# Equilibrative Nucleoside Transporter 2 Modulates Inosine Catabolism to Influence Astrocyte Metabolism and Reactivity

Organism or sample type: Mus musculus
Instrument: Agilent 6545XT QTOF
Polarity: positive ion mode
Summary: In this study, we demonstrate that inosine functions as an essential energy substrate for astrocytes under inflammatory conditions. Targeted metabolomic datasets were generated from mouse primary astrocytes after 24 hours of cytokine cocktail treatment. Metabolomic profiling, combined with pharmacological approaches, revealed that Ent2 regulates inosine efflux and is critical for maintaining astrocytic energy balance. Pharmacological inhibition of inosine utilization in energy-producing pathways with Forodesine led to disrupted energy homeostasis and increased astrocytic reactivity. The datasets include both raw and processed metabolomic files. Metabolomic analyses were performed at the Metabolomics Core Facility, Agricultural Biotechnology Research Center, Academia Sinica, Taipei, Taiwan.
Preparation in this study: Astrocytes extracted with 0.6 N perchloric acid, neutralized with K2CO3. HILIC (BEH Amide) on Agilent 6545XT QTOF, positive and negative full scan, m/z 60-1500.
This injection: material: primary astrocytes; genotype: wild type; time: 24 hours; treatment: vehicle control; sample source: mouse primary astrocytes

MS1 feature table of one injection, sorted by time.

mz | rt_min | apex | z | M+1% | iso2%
55.054 | 12.86 | 3.7e2 | - | - | -
265.002 | 12.86 | 3.5e2 | - | - | -
429.238 | 12.86 | 2.7e2 | - | - | -
125.096 | 12.87 | 2.9e2 | - | - | -
213.992 | 12.87 | 2.4e2 | - | - | -
288.288 | 12.89 | 3.0e2 | - | - | -
157.169 | 12.89 | 2.7e2 | - | - | -
155.107 | 12.90 | 3.8e2 | - | - | -
123.055 | 12.90 | 3.5e2 | - | - | -
169.133 | 12.90 | 2.9e2 | - | - | -
250.891 | 12.91 | 2.2e2 | - | - | -
196.169 | 12.91 | 1.2e3 | - | - | -
211.133 | 12.91 | 2.7e2 | - | - | -
329.156 | 12.93 | 2.8e2 | - | - | -
109.101 | 12.95 | 5.8e2 | - | - | -
181.123 | 12.95 | 4.4e2 | - | - | -
266.864 | 12.95 | 2.6e2 | - | - | -
83.050 | 12.96 | 3.4e2 | - | - | -
125.071 | 12.96 | 4.6e2 | - | - | -
239.211 | 12.96 | 3.8e2 | - | - | -
127.112 | 12.98 | 3.2e2 | - | - | -
101.060 | 12.99 | 6.5e2 | - | - | -
124.086 | 12.99 | 4.9e2 | - | - | -
142.122 | 13.00 | 4.5e2 | - | - | -
112.076 | 13.00 | 3.0e2 | - | - | -
79.054 | 13.00 | 4.1e2 | - | - | -
111.044 | 13.00 | 3.2e2 | - | - | -
157.086 | 13.00 | 3.2e2 | - | - | -
132.076 | 13.00 | 2.5e2 | - | - | -
81.070 | 13.02 | 8.2e2 | - | - | -
228.225 | 13.04 | 3.0e2 | - | - | -
193.121 | 13.04 | 2.8e2 | - | - | -
195.122 | 13.04 | 2.4e2 | - | - | -
122.096 | 13.05 | 4.8e2 | - | - | -
137.097 | 13.05 | 3.5e2 | - | - | -
123.055 | 13.05 | 2.7e2 | - | - | -
139.094 | 13.06 | 3.5e2 | - | - | -
77.038 | 13.07 | 4.5e2 | - | - | -
253.227 | 13.08 | 4.2e2 | - | - | -
112.095 | 13.08 | 3.9e2 | - | - | -
128.070 | 13.08 | 3.0e2 | - | - | -
214.179 | 13.09 | 4.8e2 | - | - | -
125.096 | 13.09 | 2.8e2 | - | - | -
109.064 | 13.10 | 6.0e2 | - | - | -
155.107 | 13.10 | 4.2e2 | - | - | -
265.002 | 13.10 | 3.4e2 | - | - | -
100.082 | 13.10 | 3.0e2 | - | - | -
118.122 | 13.11 | 3.5e2 | - | - | -
222.113 | 13.11 | 3.0e2 | - | - | -
115.123 | 13.13 | 3.9e2 | - | - | -
211.133 | 13.15 | 4.0e2 | - | - | -
128.070 | 13.17 | 3.2e2 | - | - | -
111.044 | 13.18 | 3.5e2 | - | - | -
155.069 | 13.20 | 4.2e2 | - | - | -
85.065 | 13.20 | 3.8e2 | - | - | -
413.265 | 13.21 | 3.2e2 | - | - | -
265.002 | 13.21 | 3.2e2 | - | - | -
82.914 | 13.23 | 2.9e2 | - | - | -
193.121 | 13.23 | 2.6e2 | - | - | -
115.123 | 13.25 | 3.8e2 | - | - | -
228.225 | 13.25 | 3.6e2 | - | - | -
155.107 | 13.26 | 3.5e2 | - | - | -
81.913 | 13.27 | 3.1e2 | - | - | -
449.358 | 13.29 | 3.5e2 | - | - | -
118.122 | 13.30 | 2.7e2 | - | - | -
157.169 | 13.31 | 3.8e2 | - | - | -
123.055 | 13.31 | 3.7e2 | - | - | -
157.086 | 13.32 | 3.4e2 | - | - | -
222.112 | 13.33 | 2.5e2 | - | - | -
169.132 | 13.34 | 2.9e2 | - | - | -
117.110 | 13.35 | 6.3e2 | - | - | -
112.095 | 13.35 | 3.6e2 | - | - | -
108.044 | 13.35 | 2.7e2 | - | - | -
345.129 | 13.36 | 3.4e2 | - | - | -
463.316 | 13.38 | 2.8e2 | - | - | -
123.116 | 13.39 | 3.5e2 | - | - | -
228.225 | 13.40 | 3.9e2 | - | - | -
304.898 | 13.40 | 3.2e2 | - | - | -
59.049 | 13.40 | 2.8e2 | - | - | -
122.096 | 13.44 | 4.6e2 | - | - | -
265.002 | 13.45 | 2.7e2 | - | - | -
115.076 | 13.47 | 7.6e2 | - | - | -
127.074 | 13.48 | 5.2e2 | - | - | -
143.117 | 13.48 | 3.0e2 | - | - | -
55.054 | 13.49 | 2.6e2 | - | - | -
137.096 | 13.50 | 4.7e2 | - | - | -
124.076 | 13.50 | 4.0e2 | - | - | -
109.064 | 13.50 | 4.6e2 | - | - | -
345.129 | 13.50 | 2.6e2 | - | - | -
288.288 | 13.57 | 3.7e2 | - | - | -
228.225 | 13.57 | 3.0e2 | - | - | -
202.105 | 13.57 | 2.3e2 | - | - | -
222.112 | 13.60 | 3.8e2 | - | - | -
239.211 | 13.60 | 2.7e2 | - | - | -
83.050 | 13.61 | 2.9e2 | - | - | -
123.055 | 13.61 | 2.8e2 | - | - | -
83.085 | 13.61 | 2.7e2 | - | - | -
81.913 | 13.65 | 3.2e2 | - | - | -
124.076 | 13.66 | 4.3e2 | - | - | -
137.097 | 13.67 | 2.8e2 | - | - | -
